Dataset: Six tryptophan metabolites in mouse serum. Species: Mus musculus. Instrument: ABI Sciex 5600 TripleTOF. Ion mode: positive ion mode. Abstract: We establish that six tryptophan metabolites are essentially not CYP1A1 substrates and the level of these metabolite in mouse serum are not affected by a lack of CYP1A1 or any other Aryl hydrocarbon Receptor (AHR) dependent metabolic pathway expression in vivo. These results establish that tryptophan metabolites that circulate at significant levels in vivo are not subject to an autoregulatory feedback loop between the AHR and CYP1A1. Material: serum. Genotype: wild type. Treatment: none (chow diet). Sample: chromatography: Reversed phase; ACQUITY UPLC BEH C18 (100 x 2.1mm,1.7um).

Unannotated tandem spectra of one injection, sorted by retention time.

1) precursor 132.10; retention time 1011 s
strong (>30%): 62.9289 103.9566
medium (5-30%): 61.9270 89.9305 103.9462
weak (<5%): 58.0636

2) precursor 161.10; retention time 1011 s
strong (>30%): 133.0957 146.0779 161.0981
medium (5-30%): 145.0764 146.0843

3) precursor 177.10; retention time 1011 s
strong (>30%): 57.9347 91.0531 93.0343 94.8996 135.9225 149.0183 161.1120
medium (5-30%): 59.9270 100.9547 121.0240

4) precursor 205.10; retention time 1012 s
strong (>30%): 91.0531 93.0650 123.0790 149.0218 156.9865
medium (5-30%): 149.0993

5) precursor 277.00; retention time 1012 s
strong (>30%): 235.1720
medium (5-30%): 77.0383

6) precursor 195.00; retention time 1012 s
strong (>30%): 77.0366 95.0483 121.0270 149.0607 167.0665
medium (5-30%): 65.0360 89.0586 93.0300 121.0590 123.0817 133.0810 135.0390 159.1097 163.0699
weak (<5%): 67.0513 81.0704 91.0571 107.0504

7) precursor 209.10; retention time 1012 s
strong (>30%): 209.0308 209.0788 209.1206

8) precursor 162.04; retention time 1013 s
strong (>30%): 70.0630 73.0277 116.0716
medium (5-30%): 58.9410 72.0462 88.0731 134.0634 144.0626 146.0964

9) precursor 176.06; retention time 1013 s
strong (>30%): 105.0708 120.0905 134.9286

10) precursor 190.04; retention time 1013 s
strong (>30%): 131.8896

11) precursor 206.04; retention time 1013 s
strong (>30%): 73.0290 91.0486

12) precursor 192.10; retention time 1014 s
strong (>30%): 192.1849

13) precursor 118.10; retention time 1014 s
strong (>30%): 58.0651
medium (5-30%): 59.0736 59.9276 71.9324 72.9345 76.9329
weak (<5%): 55.9352 61.9273

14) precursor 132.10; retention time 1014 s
strong (>30%): 62.9278 103.9543
medium (5-30%): 61.9262 90.9039

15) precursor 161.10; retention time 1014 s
strong (>30%): 105.0700 114.9516 119.0767 128.0612 133.0577 133.0667
medium (5-30%): 104.0460 146.0849

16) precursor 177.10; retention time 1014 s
strong (>30%): 94.8974 135.9262 149.0222
medium (5-30%): 65.0377 91.0547 117.0679

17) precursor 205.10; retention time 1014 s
strong (>30%): 67.0510 123.0765 149.0240
medium (5-30%): 115.0553 117.9500

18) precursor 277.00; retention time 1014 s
strong (>30%): 59.0462 119.0448 209.9393 217.8707 235.1736

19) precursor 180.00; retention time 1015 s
strong (>30%): 139.0006

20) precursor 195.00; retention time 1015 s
strong (>30%): 77.0359 95.0484 121.0289 149.0559 163.0802 167.0694
medium (5-30%): 65.0401 89.0540 93.0322 123.0836 177.0864 177.1263 177.1610
weak (<5%): 51.0199 83.0481 121.0725 135.0680 147.0436

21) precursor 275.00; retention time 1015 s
strong (>30%): 257.1815

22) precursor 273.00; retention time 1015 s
strong (>30%): 228.1622

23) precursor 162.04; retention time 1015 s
strong (>30%): 73.0273 116.0706 146.0932
medium (5-30%): 57.9373 58.9411 70.0622 88.0745 120.0790 144.0635

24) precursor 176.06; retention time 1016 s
strong (>30%): 131.0666 134.9237 161.1124
medium (5-30%): 92.9026 160.1079

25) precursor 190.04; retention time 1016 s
strong (>30%): 62.9327

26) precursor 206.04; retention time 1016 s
strong (>30%): 206.0961

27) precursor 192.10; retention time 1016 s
strong (>30%): 91.0514

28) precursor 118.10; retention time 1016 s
strong (>30%): 58.0647 59.0705
medium (5-30%): 57.9341 59.9295 61.9275 72.9470 76.9319
weak (<5%): 71.9241 72.9352 83.9265

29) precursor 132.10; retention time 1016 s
strong (>30%): 62.9286 103.9534
medium (5-30%): 72.9283 102.9575
weak (<5%): 72.9392

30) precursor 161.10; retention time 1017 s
strong (>30%): 77.0376 91.0548 133.0594 133.0674 146.0820
medium (5-30%): 84.9577
